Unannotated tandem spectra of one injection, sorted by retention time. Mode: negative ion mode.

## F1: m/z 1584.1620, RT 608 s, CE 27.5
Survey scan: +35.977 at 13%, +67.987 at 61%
Mz = { 211.3226,234.2889,262.9588,269.2503,279.2342,303.2327,370.1562,429.4552,436.0897,752.5488,1126.7727,1128.2114,1477.4242,1491.8354 };
h = { 0.175,0.174,0.170,0.309,1.000,0.884,0.169,0.209,0.188,0.267,0.221,0.268,0.271,0.233 };

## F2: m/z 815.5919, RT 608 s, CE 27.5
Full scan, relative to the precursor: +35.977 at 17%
Mz = { 87.9683,91.9742,91.9793,279.2317,303.2314,304.2360,305.2390,467.0844,468.3326 };
h = { 0.159,0.586,0.147,0.207,0.761,1.000,0.571,0.150,0.214 };

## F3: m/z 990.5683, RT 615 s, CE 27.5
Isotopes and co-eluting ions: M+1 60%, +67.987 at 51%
Mz = { 74.9086,91.9739,112.9871,265.8885,292.7649,294.2144,298.6961,607.6154,619.2455,799.7160,817.4447,830.2948,914.0134,918.3370 };
h = { 0.059,0.246,1.000,0.074,0.075,0.062,0.076,0.070,0.060,0.073,0.072,0.077,0.075,0.074 };

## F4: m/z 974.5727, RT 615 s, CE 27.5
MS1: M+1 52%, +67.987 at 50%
Mz = { 82.1174,91.9718,91.9782,100.9069,112.9872,305.6654,422.2541,504.4485,928.1110 };
h = { 0.107,0.255,0.322,0.097,1.000,0.115,0.103,0.140,0.128 };

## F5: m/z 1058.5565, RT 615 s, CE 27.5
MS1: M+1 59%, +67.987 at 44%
Mz = { 91.9754,112.9870,520.7978,755.5159,793.5773,795.7515 };
h = { 0.393,1.000,0.099,0.097,0.102,0.111 };

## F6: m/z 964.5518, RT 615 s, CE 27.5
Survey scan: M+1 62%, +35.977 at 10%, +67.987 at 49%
Mz = { 91.9747,96.9598,112.9872,249.9769,290.7243,951.0200 };
h = { 0.222,0.122,1.000,0.143,0.146,0.166 };

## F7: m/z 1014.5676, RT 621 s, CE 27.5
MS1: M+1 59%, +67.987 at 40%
Mz = { 91.9745,112.9872,124.9350,151.1353,431.8251,734.4817,751.9459 };
h = { 0.130,1.000,0.030,0.035,0.035,0.033,0.034 };

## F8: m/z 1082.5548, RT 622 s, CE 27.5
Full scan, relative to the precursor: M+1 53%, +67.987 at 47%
Mz = { 91.9728,91.9790,112.9872,156.9017,180.9740,220.1450,450.3501,508.9931,535.5435,698.7217,779.3478,1017.4177 };
h = { 0.389,0.162,1.000,0.074,0.127,0.064,0.085,0.074,0.082,0.088,0.085,0.085 };

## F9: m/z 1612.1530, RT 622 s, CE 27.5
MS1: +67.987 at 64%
Mz = { 255.2332,256.2371,283.2657,304.1108,327.2331,416.3015,423.5173,797.8786,919.2834,1088.9392,1187.7917,1300.6255,1436.4419,1441.4768 };
h = { 1.000,0.160,0.342,0.128,0.324,0.135,0.143,0.159,0.165,0.207,0.176,0.174,0.183,0.196 };

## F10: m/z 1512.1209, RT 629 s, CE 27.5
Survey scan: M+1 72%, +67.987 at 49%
Mz = { 157.6409,172.4774,188.1566,255.2335,384.1617,514.7888,718.5417,754.3989,1137.6216,1210.3263 };
h = { 0.122,0.112,0.128,1.000,0.130,0.133,0.228,0.129,0.146,0.150 };

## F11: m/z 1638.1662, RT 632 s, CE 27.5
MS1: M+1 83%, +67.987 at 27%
Mz = { 255.2331,281.2487,281.2756,283.2402,283.2658,327.2344,508.3423,543.8400,687.4829,744.5580,818.5805,826.7238,853.0830,1301.0245 };
h = { 0.245,1.000,0.115,0.162,0.328,0.478,0.132,0.103,0.116,0.395,0.275,0.110,0.114,0.123 };

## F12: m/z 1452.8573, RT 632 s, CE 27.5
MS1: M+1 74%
Mz = { 122.9523,154.0525,280.3090,306.0830,482.2683,674.4821,1003.2577,1079.9967,1145.7744,1185.9059,1237.8676,1342.0114,1452.8510 };
h = { 0.334,0.304,0.324,1.000,0.337,0.347,0.370,0.343,0.505,0.377,0.350,0.432,0.899 };

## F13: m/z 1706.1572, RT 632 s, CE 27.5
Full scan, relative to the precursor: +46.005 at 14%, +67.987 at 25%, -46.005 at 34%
Mz = { 126.2756,130.5564,139.2862,171.6722,183.4937,234.9741,257.8269,258.9796,281.2472,720.6364,730.2725,1126.7017 };
h = { 0.428,0.458,0.651,0.567,0.688,0.733,0.639,0.821,0.779,0.929,1.000,0.939 };

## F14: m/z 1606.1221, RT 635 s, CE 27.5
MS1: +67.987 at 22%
Mz = { 112.9868,147.9421,149.6440,154.3723,293.9799,341.2622,763.4606,1523.5382,1600.9095 };
h = { 0.783,0.464,0.492,0.441,0.617,0.738,0.783,1.000,0.960 };

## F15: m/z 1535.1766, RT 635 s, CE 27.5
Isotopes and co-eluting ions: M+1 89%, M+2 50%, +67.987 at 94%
Mz = { 133.4617,238.6912,342.6647,715.5737,1401.1361,1470.3734 };
h = { 0.158,0.183,0.212,1.000,0.262,0.255 };

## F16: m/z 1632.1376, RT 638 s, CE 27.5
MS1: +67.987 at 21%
Mz = { 112.9872,131.0862,136.9333,147.6142,159.2923,194.4206,233.1593,253.6339,255.2327,281.2482,285.5382,306.4710,333.8879,744.5573 };
h = { 1.000,0.047,0.041,0.044,0.045,0.053,0.058,0.062,0.193,0.631,0.058,0.062,0.063,0.203 };

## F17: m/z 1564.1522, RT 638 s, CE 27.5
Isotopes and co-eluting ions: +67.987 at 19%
Mz = { 168.0440,224.0706,255.2333,281.2488,462.3002,480.3097,744.5560 };
h = { 0.016,0.012,0.350,1.000,0.014,0.069,0.375 };

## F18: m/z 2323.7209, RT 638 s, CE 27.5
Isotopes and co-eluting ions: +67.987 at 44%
Mz = { 168.0443,224.0695,255.2060,255.2333,256.2373,281.2489,282.2526,462.3002,480.3125,744.5555,745.5582,1095.0980,1432.3380,2139.6321 };
h = { 0.014,0.018,0.014,0.305,0.014,1.000,0.062,0.018,0.063,0.488,0.085,0.013,0.013,0.013 };

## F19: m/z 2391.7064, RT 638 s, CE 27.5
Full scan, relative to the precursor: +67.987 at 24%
Mz = { 173.6146,178.3996,202.6722,215.1022,218.6626,221.4492,255.2332,281.2479,457.7948,561.6243,744.5540,2349.8662 };
h = { 0.077,0.080,0.099,0.085,0.081,0.087,0.247,1.000,0.103,0.117,0.412,0.179 };

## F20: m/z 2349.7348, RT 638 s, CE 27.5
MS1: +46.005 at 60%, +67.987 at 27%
Mz = { 189.8477,193.1192,198.3121,218.3183,255.2333,281.2486,282.2513,404.6302,438.1079,744.5600,770.5710 };
h = { 0.036,0.036,0.039,0.038,0.166,1.000,0.068,0.044,0.054,0.305,0.152 };

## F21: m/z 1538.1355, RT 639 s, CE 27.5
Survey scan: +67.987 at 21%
Mz = { 192.6667,255.2335,281.2488,330.7390,718.5382,744.5597,1135.4982 };
h = { 0.088,1.000,0.590,0.091,0.203,0.141,0.090 };

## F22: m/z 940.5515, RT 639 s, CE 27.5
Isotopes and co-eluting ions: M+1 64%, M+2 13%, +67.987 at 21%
Mz = { 91.9752,112.9872,189.9343,306.8373,446.1128,713.9169 };
h = { 0.347,1.000,0.047,0.050,0.043,0.057 };

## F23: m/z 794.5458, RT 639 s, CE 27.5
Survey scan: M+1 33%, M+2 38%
Mz = { 77.9653,91.9750,109.1466,132.8950,255.2335,281.2489,283.2642,303.2335,480.3073,744.5551 };
h = { 0.027,0.437,0.030,0.033,0.320,1.000,0.060,0.088,0.046,0.075 };

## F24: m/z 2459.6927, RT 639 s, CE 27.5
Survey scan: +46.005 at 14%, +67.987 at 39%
Mz = { 194.8827,225.6206,244.6079,250.6871,262.8760,281.2497,297.8417,383.6093,634.9464,744.5545,915.8468,941.8970,1213.4808,1539.8820 };
h = { 0.392,0.414,0.440,0.403,0.441,1.000,0.436,0.456,0.533,0.562,0.612,0.515,0.520,0.564 };

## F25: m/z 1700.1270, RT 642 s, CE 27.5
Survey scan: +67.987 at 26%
Mz = { 125.3632,130.5130,131.8122,146.8561,168.6912,180.9724,191.9767,201.1399,303.7950,402.2247,604.3641,815.7446,822.2605,1091.1250 };
h = { 0.496,0.515,0.480,0.522,0.655,0.753,0.684,0.681,0.701,0.805,0.794,0.965,0.992,1.000 };

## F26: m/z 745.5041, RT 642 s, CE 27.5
Mz = { 78.9592,91.9763,168.0436,224.0702,253.2178,254.2220,255.2061,255.2334,256.2368,281.2488,282.2522,480.3104,481.3132 };
h = { 0.017,0.027,0.054,0.028,0.019,0.014,0.011,0.370,0.235,1.000,0.734,0.019,0.026 };

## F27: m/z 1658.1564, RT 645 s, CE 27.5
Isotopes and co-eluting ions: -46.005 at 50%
Mz = { 136.2404,139.3122,193.5251,325.3962,560.9088,594.5049,943.6570 };
h = { 0.480,0.564,0.676,0.768,1.000,0.894,0.926 };

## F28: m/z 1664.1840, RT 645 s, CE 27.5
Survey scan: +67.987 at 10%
Mz = { 168.0438,224.0700,259.2432,283.2645,303.2332,490.3297,508.3415,794.5709 };
h = { 0.022,0.022,0.058,0.397,1.000,0.021,0.105,0.349 };

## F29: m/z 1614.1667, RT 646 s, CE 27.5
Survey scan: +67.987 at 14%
Mz = { 168.0441,224.0697,253.2184,255.2333,259.2430,281.2488,283.2644,303.1820,303.2331,480.3109,490.3304,508.3398,744.5572,794.5722 };
h = { 0.034,0.030,0.027,0.287,0.051,0.997,0.362,0.016,1.000,0.044,0.016,0.092,0.343,0.339 };

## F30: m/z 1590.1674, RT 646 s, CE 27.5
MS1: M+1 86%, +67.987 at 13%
Mz = { 112.2652,163.2102,163.8195,186.1382,255.2336,279.2333,281.2488,356.5172,436.2434,467.3445,480.1569,525.7635,744.5604,770.5602 };
h = { 0.025,0.031,0.025,0.033,0.135,0.056,1.000,0.041,0.042,0.040,0.045,0.038,0.152,0.163 };

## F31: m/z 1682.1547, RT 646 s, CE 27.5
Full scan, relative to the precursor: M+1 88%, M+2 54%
Mz = { 140.1870,161.3849,179.9450,265.7442,281.2464,303.2346,319.7989,373.1778,376.0035,608.7861,673.1243,1322.3783 };
h = { 0.360,0.416,0.492,0.579,0.775,1.000,0.593,0.532,0.708,0.770,0.672,0.753 };

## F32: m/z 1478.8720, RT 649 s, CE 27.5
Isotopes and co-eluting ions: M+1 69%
Mz = { 158.0477,191.8632,306.0840,320.7162,670.7469,760.8691,1171.7810,1405.8149,1478.8700 };
h = { 0.216,0.145,1.000,0.135,0.142,0.171,0.238,0.158,0.724 };

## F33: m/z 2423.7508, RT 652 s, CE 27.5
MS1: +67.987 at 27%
Mz = { 228.3124,255.2329,281.2487,283.2646,303.2338,307.2059,471.4948,687.4246,744.5550,794.5691,795.5759,989.1829,1168.3978,2001.2854 };
h = { 0.076,0.147,0.663,0.432,1.000,0.097,0.094,0.087,0.333,0.492,0.105,0.118,0.119,0.119 };

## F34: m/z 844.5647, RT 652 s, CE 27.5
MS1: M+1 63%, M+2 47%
Mz = { 91.9766,128.0738,168.0437,187.8337,259.2435,279.2341,281.2481,283.2645,303.2328,342.6670,436.3054,508.3372,530.3427,545.7625 };
h = { 0.153,0.042,0.063,0.038,0.097,0.049,0.188,0.372,1.000,0.039,0.037,0.058,0.040,0.044 };

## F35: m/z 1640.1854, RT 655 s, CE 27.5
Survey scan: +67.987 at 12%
Mz = { 168.0436,279.2324,281.2489,282.2512,283.2646,284.2678,303.2333,304.2367,307.2636,770.5696,771.5757,794.5706,795.5759,958.0845 };
h = { 0.073,0.187,0.727,0.160,0.335,0.088,1.000,0.220,0.320,0.278,0.137,0.255,0.185,0.072 };

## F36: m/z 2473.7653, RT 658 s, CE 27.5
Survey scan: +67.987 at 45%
Mz = { 259.2435,283.2646,303.2049,303.2329,304.2363,305.6919,347.4797,371.6258,469.8850,508.3404,588.3662,794.5713,795.5828,1577.0553 };
h = { 0.068,0.392,0.012,1.000,0.066,0.019,0.020,0.020,0.030,0.102,0.022,0.429,0.089,0.028 };

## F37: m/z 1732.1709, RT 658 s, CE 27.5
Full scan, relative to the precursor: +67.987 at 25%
Mz = { 126.9675,142.4056,153.9318,170.2138,202.2755,212.8672,226.1318,283.2642,303.2330,568.5907,794.5790,907.9624,953.2752,1087.4053 };
h = { 0.086,0.091,0.129,0.099,0.104,0.110,0.114,0.271,1.000,0.174,0.384,0.161,0.170,0.161 };

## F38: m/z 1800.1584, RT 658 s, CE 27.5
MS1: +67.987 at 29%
Mz = { 145.6063,164.0048,164.8289,167.1017,255.2777,303.2313,329.9154,440.8939,547.7454,1102.2219,1498.4872 };
h = { 0.383,0.423,0.385,0.503,0.506,1.000,0.555,0.587,0.615,0.843,0.785 };

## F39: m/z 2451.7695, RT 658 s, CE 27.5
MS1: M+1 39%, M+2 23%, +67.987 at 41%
Mz = { 242.7666,281.2481,283.2648,303.2333,307.2668,436.4940,794.5671,1763.3452,2204.2551,2305.5520 };
h = { 0.270,0.471,0.451,1.000,0.381,0.302,0.830,0.447,0.469,0.419 };

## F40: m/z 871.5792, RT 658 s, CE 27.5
Mz = { 61.9882,91.9763,130.8609,303.2316 };
h = { 1.000,0.412,0.096,0.181 };

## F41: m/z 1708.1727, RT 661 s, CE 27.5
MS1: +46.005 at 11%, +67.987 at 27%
Mz = { 259.9354,279.7058,283.2658,303.2345,377.8508,673.3683,770.5711,1456.5767,1468.0966 };
h = { 0.530,0.508,0.801,1.000,0.604,0.702,0.834,0.912,0.768 };

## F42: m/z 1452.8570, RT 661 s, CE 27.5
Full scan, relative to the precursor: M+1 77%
Mz = { 158.0468,212.8141,306.0829,358.4380,402.8447,643.6499,955.7769,1452.8422 };
h = { 0.261,0.198,1.000,0.192,0.165,0.189,0.212,0.633 };

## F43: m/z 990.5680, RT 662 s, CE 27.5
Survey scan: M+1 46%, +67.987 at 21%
Mz = { 91.9759,104.9885,112.9873,160.9558,393.2374,450.1275,839.3010 };
h = { 0.868,0.182,1.000,0.657,0.211,0.213,0.265 };

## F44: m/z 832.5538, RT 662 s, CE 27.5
Mz = { 91.9752,168.0442,224.0705,279.2332,280.2366,281.2395,283.2646,284.2678,285.2708,327.2330,508.3414,509.3449,510.3494,772.5771 };
h = { 0.019,0.059,0.033,1.000,0.954,0.363,0.339,0.331,0.117,0.014,0.017,0.042,0.031,0.111 };

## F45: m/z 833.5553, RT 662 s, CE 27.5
Mz = { 91.9755,168.0439,224.0703,279.2332,280.2366,281.2394,282.2428,283.2647,284.2681,285.2709,286.2736,327.2333,510.3437,773.5793 };
h = { 0.041,0.050,0.035,0.703,1.000,0.509,0.170,0.253,0.311,0.178,0.052,0.021,0.031,0.105 };

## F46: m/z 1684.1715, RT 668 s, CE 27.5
Mz = { 201.3637,231.1082,232.9243,279.2333,283.2660,284.5248,549.4503,770.5799,979.7432,1199.0697,1220.0486,1259.3815 };
h = { 0.073,0.102,0.075,1.000,0.255,0.073,0.118,0.308,0.117,0.154,0.124,0.133 };

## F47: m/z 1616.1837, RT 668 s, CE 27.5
Mz = { 168.0439,224.0702,279.2331,283.2644,490.3299,508.3410,770.5715 };
h = { 0.022,0.012,1.000,0.331,0.016,0.067,0.349 };

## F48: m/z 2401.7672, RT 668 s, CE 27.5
Mz = { 168.0441,224.0707,279.2332,280.2366,283.2644,284.2679,490.3327,508.3407,770.5712,771.5745 };
h = { 0.016,0.013,1.000,0.074,0.354,0.023,0.015,0.077,0.475,0.107 };

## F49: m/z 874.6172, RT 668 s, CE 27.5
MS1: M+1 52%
Mz = { 89.0251,91.9725,157.9885,279.2333,283.2641,306.3264,666.0552 };
h = { 1.000,0.037,0.018,0.208,0.067,0.019,0.020 };

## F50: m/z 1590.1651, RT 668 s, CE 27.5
Mz = { 120.3531,121.8738,123.2613,142.3930,146.2784,187.2641,226.1643,255.2332,279.2333,281.2496,283.2645,744.5559,1359.2181 };
h = { 0.072,0.084,0.085,0.090,0.086,0.106,0.107,0.245,1.000,0.648,0.298,0.244,0.164 };

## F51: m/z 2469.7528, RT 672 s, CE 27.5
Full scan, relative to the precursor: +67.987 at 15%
Mz = { 169.7934,179.1026,182.9571,202.5457,223.0704,240.0634,279.2323,283.2660,298.3102,508.3427,770.5718,836.5059,2263.4900 };
h = { 0.081,0.093,0.089,0.083,0.098,0.100,1.000,0.304,0.102,0.203,0.562,0.147,0.171 };

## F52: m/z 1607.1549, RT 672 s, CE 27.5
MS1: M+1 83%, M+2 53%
Mz = { 279.2321,280.2362,283.2646,295.5392,426.0554,448.4170,457.9250,726.8221,770.5707,816.8992,1117.8258,1172.6559,1238.5627,1293.6173 };
h = { 1.000,0.321,0.572,0.209,0.201,0.248,0.192,0.227,0.370,0.269,0.277,0.354,0.284,0.262 };

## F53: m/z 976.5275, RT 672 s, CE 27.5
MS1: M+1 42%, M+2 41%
Mz = { 77.8838,91.9773,133.9634,146.9402,157.0912,167.0339,188.7926,673.3766,852.6740,923.3027 };
h = { 0.168,0.580,0.203,1.000,0.243,0.192,0.184,0.297,0.222,0.247 };

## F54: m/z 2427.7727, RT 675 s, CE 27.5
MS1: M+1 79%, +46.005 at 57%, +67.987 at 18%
Mz = { 217.7776,254.0054,279.2331,280.2371,283.2642,284.2700,303.2330,500.2425,692.3043,770.5728,771.5760,794.5651,795.5688 };
h = { 0.067,0.083,1.000,0.220,0.459,0.120,0.345,0.108,0.117,0.362,0.246,0.157,0.147 };

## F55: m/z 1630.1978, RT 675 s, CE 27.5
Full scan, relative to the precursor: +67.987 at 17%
Mz = { 125.6361,247.4952,279.2331,283.2661,718.8261,770.5735,845.8004,1040.0969,1127.0975,1172.1221,1385.3997 };
h = { 0.051,0.064,1.000,0.312,0.106,0.314,0.115,0.093,0.098,0.107,0.123 };

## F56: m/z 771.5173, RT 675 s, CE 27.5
Mz = { 78.9594,91.9748,168.0443,224.0692,279.2331,280.2365,283.2323,283.2643,284.2677,508.3420,509.3431 };
h = { 0.011,0.028,0.052,0.025,1.000,0.638,0.013,0.331,0.249,0.020,0.032 };

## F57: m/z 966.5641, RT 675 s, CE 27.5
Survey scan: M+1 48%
Mz = { 91.9726,91.9785,112.9871,888.4907 };
h = { 0.214,0.096,1.000,0.075 };

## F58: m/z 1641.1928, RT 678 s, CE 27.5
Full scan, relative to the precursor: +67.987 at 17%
Mz = { 279.2331,280.2362,283.2635,284.2686,303.2338,304.2382,309.2787,317.8524,363.5652,428.1423,770.5690,796.5882,964.8182,1173.0420 };
h = { 1.000,0.170,0.313,0.105,0.277,0.153,0.106,0.106,0.101,0.113,0.208,0.204,0.126,0.146 };

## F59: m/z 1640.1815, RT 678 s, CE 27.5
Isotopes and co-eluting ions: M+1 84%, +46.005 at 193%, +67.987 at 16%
Mz = { 123.9650,126.2420,133.9857,203.9456,230.3292,279.2328,283.2645,303.2327,453.4423,590.7186,685.2336,770.5708,794.5743,1524.8528 };
h = { 0.047,0.052,0.055,0.075,0.084,1.000,0.578,0.741,0.093,0.105,0.114,0.357,0.293,0.121 };

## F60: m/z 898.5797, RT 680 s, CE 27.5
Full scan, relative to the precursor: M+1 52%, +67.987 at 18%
Mz = { 91.9756,112.9872,279.2328,283.2679,287.2578,770.5708 };
h = { 0.088,1.000,0.042,0.010,0.010,0.011 };

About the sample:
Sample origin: Mus musculus
Instrument: Thermo Q Exactive Orbitrap
Treatment: vehicle
Material: blood plasma
Medium: high-fat diet
This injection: chromatography: Reversed phase; Thermo Acclaim C30 (150 x 2.1mm,3um); diet: HFD
Study: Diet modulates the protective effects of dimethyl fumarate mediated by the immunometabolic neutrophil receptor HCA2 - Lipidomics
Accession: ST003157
